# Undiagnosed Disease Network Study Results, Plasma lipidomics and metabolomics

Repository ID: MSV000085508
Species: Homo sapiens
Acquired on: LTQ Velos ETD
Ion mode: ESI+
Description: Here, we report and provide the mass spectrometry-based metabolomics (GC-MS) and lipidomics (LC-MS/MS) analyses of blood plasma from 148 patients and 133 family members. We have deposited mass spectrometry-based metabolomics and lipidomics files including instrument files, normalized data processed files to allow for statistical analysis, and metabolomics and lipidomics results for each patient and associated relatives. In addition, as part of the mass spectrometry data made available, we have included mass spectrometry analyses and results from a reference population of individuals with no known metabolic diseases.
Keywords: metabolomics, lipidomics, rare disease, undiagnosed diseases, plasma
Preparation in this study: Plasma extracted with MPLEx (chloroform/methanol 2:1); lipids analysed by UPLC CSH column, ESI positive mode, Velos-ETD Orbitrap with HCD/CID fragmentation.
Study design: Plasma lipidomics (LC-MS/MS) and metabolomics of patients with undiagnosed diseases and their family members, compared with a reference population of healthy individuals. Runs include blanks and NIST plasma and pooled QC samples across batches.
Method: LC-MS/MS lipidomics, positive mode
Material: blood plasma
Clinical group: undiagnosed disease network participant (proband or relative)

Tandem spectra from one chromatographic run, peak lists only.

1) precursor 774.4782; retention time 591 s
m/z: 757.552; int: 999
m/z: 714.186; int: 567
m/z: 756.632; int: 556
m/z: 715.396; int: 507
m/z: 716.476; int: 490
m/z: 589.094; int: 407
m/z: 692.359; int: 354
m/z: 693.406; int: 330
m/z: 700.316; int: 327
m/z: 565.471; int: 293
m/z: 689.369; int: 287
m/z: 717.407; int: 246
m/z: 706.589; int: 219
m/z: 718.321; int: 197
m/z: 742.559; int: 184
m/z: 736.331; int: 178
m/z: 730.991; int: 144
m/z: 738.720; int: 143
m/z: 699.480; int: 133
m/z: 755.615; int: 133
m/z: 691.069; int: 127
m/z: 729.769; int: 113
m/z: 658.344; int: 111
m/z: 728.646; int: 108
m/z: 507.317; int: 104
m/z: 679.483; int: 98
m/z: 733.130; int: 96
m/z: 746.825; int: 96
m/z: 353.102; int: 94
m/z: 663.578; int: 90
m/z: 677.954; int: 88
m/z: 398.247; int: 86
m/z: 633.227; int: 86
m/z: 662.185; int: 77
m/z: 496.504; int: 77
m/z: 713.224; int: 76

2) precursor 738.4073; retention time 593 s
m/z: 738.407; int: 999
m/z: 548.273; int: 213
m/z: 213.125; int: 115
m/z: 191.143; int: 17
m/z: 530.263; int: 9
m/z: 532.279; int: 6

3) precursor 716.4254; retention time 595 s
m/z: 410.107; int: 999
m/z: 207.079; int: 626
m/z: 548.180; int: 446
m/z: 660.305; int: 355
m/z: 604.234; int: 235
m/z: 699.506; int: 217
m/z: 508.166; int: 126
m/z: 698.483; int: 120
m/z: 547.476; int: 97
m/z: 658.479; int: 96
m/z: 285.086; int: 96
m/z: 191.177; int: 88
m/z: 503.274; int: 70
m/z: 656.792; int: 63
m/z: 659.421; int: 61
m/z: 184.126; int: 57
m/z: 635.441; int: 53
m/z: 179.216; int: 44
m/z: 655.971; int: 40
m/z: 151.160; int: 39
m/z: 546.299; int: 38
m/z: 680.865; int: 38
m/z: 631.128; int: 36
m/z: 565.302; int: 34
m/z: 695.356; int: 32
m/z: 510.257; int: 32
m/z: 618.271; int: 30
m/z: 657.410; int: 30
m/z: 398.103; int: 27
m/z: 613.161; int: 25
m/z: 426.126; int: 24
m/z: 642.442; int: 24
m/z: 164.955; int: 23
m/z: 265.180; int: 21
m/z: 533.439; int: 21
m/z: 602.989; int: 21

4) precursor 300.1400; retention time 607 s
m/z: 283.253; int: 999
m/z: 241.938; int: 204
m/z: 259.217; int: 172
m/z: 254.107; int: 123
m/z: 214.195; int: 105
m/z: 177.134; int: 100
m/z: 186.003; int: 75
m/z: 240.068; int: 62
m/z: 190.147; int: 53
m/z: 272.218; int: 45
m/z: 257.880; int: 36
m/z: 223.184; int: 32
m/z: 217.070; int: 31
m/z: 232.232; int: 27
m/z: 240.936; int: 27
m/z: 168.197; int: 25

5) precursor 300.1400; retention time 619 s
m/z: 283.260; int: 999
m/z: 168.105; int: 396
m/z: 240.173; int: 265
m/z: 254.817; int: 188
m/z: 265.237; int: 123
m/z: 281.268; int: 102
m/z: 226.201; int: 101
m/z: 259.023; int: 92
m/z: 295.940; int: 86
m/z: 192.834; int: 77
m/z: 171.119; int: 74
m/z: 99.091; int: 56
m/z: 241.162; int: 52
m/z: 119.096; int: 51
m/z: 277.104; int: 47

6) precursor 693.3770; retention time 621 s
m/z: 635.363; int: 999
m/z: 675.416; int: 838
m/z: 676.399; int: 477
m/z: 674.381; int: 389
m/z: 633.493; int: 350
m/z: 568.425; int: 219
m/z: 595.498; int: 200
m/z: 634.403; int: 188
m/z: 465.927; int: 179
m/z: 657.361; int: 154
m/z: 617.614; int: 119
m/z: 569.451; int: 115
m/z: 637.395; int: 112
m/z: 415.306; int: 99
m/z: 636.289; int: 89
m/z: 283.309; int: 89
m/z: 184.045; int: 87
m/z: 553.526; int: 84
m/z: 632.460; int: 82
m/z: 573.457; int: 81
m/z: 612.672; int: 76
m/z: 577.315; int: 75
m/z: 575.288; int: 67
m/z: 375.371; int: 63
m/z: 357.067; int: 62
m/z: 515.596; int: 60
m/z: 520.182; int: 59
m/z: 517.504; int: 58
m/z: 305.309; int: 57
m/z: 661.365; int: 55
m/z: 589.334; int: 54
m/z: 629.456; int: 51
m/z: 374.173; int: 50
m/z: 476.259; int: 50
m/z: 487.048; int: 49
m/z: 425.227; int: 48

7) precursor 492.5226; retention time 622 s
m/z: 173.033; int: 999
m/z: 132.006; int: 159
m/z: 434.470; int: 125
m/z: 156.006; int: 108
m/z: 114.980; int: 48
m/z: 492.523; int: 35
m/z: 132.990; int: 25

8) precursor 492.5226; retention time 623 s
m/z: 172.991; int: 999
m/z: 434.437; int: 384
m/z: 131.933; int: 118
m/z: 155.973; int: 111
m/z: 114.952; int: 93
m/z: 433.465; int: 55
m/z: 474.317; int: 28

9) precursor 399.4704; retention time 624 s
m/z: 299.151; int: 999
m/z: 381.313; int: 511
m/z: 311.343; int: 480
m/z: 255.194; int: 432
m/z: 199.156; int: 138
m/z: 129.007; int: 128
m/z: 353.275; int: 121
m/z: 273.272; int: 114
m/z: 296.334; int: 89
m/z: 339.090; int: 82
m/z: 343.203; int: 63
m/z: 363.242; int: 59
m/z: 382.305; int: 55
m/z: 287.241; int: 47
m/z: 269.080; int: 43
m/z: 341.293; int: 40
m/z: 355.286; int: 35
m/z: 371.124; int: 35
m/z: 300.241; int: 33
m/z: 310.352; int: 26
m/z: 227.064; int: 26
m/z: 243.041; int: 25
m/z: 155.144; int: 25
m/z: 340.210; int: 23
m/z: 367.216; int: 21
m/z: 219.236; int: 20

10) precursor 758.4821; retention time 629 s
m/z: 184.073; int: 999
m/z: 281.051; int: 229
m/z: 341.016; int: 122
m/z: 221.083; int: 84
m/z: 355.069; int: 77
m/z: 147.065; int: 70
m/z: 299.061; int: 68
m/z: 149.044; int: 60
m/z: 749.313; int: 60
m/z: 627.675; int: 55
m/z: 548.337; int: 53
m/z: 304.878; int: 51
m/z: 340.051; int: 47
m/z: 167.966; int: 47
m/z: 533.304; int: 45
m/z: 593.965; int: 45
m/z: 252.157; int: 43

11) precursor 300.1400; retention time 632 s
m/z: 283.276; int: 999
m/z: 282.166; int: 850
m/z: 242.111; int: 234
m/z: 186.234; int: 210
m/z: 240.055; int: 187
m/z: 138.150; int: 103
m/z: 200.109; int: 93
m/z: 245.158; int: 52
m/z: 259.193; int: 24

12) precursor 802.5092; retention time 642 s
m/z: 784.632; int: 999
m/z: 720.296; int: 962
m/z: 742.557; int: 899
m/z: 743.528; int: 847
m/z: 717.418; int: 779
m/z: 744.557; int: 708
m/z: 783.423; int: 697
m/z: 785.472; int: 623
m/z: 721.161; int: 452
m/z: 283.231; int: 358
m/z: 741.666; int: 342
m/z: 517.831; int: 291
m/z: 718.315; int: 288
m/z: 683.456; int: 285
m/z: 496.481; int: 254
m/z: 745.533; int: 250
m/z: 648.513; int: 235
m/z: 764.019; int: 196
m/z: 670.156; int: 188
m/z: 739.520; int: 174
m/z: 758.834; int: 171
m/z: 309.335; int: 169
m/z: 630.592; int: 161
m/z: 591.488; int: 159
m/z: 767.599; int: 150
m/z: 661.470; int: 142
m/z: 650.537; int: 140
m/z: 659.181; int: 131
m/z: 495.693; int: 129
m/z: 184.054; int: 111
m/z: 522.084; int: 109
m/z: 715.300; int: 103
m/z: 734.209; int: 103
m/z: 726.379; int: 102
m/z: 465.433; int: 100
m/z: 265.116; int: 98
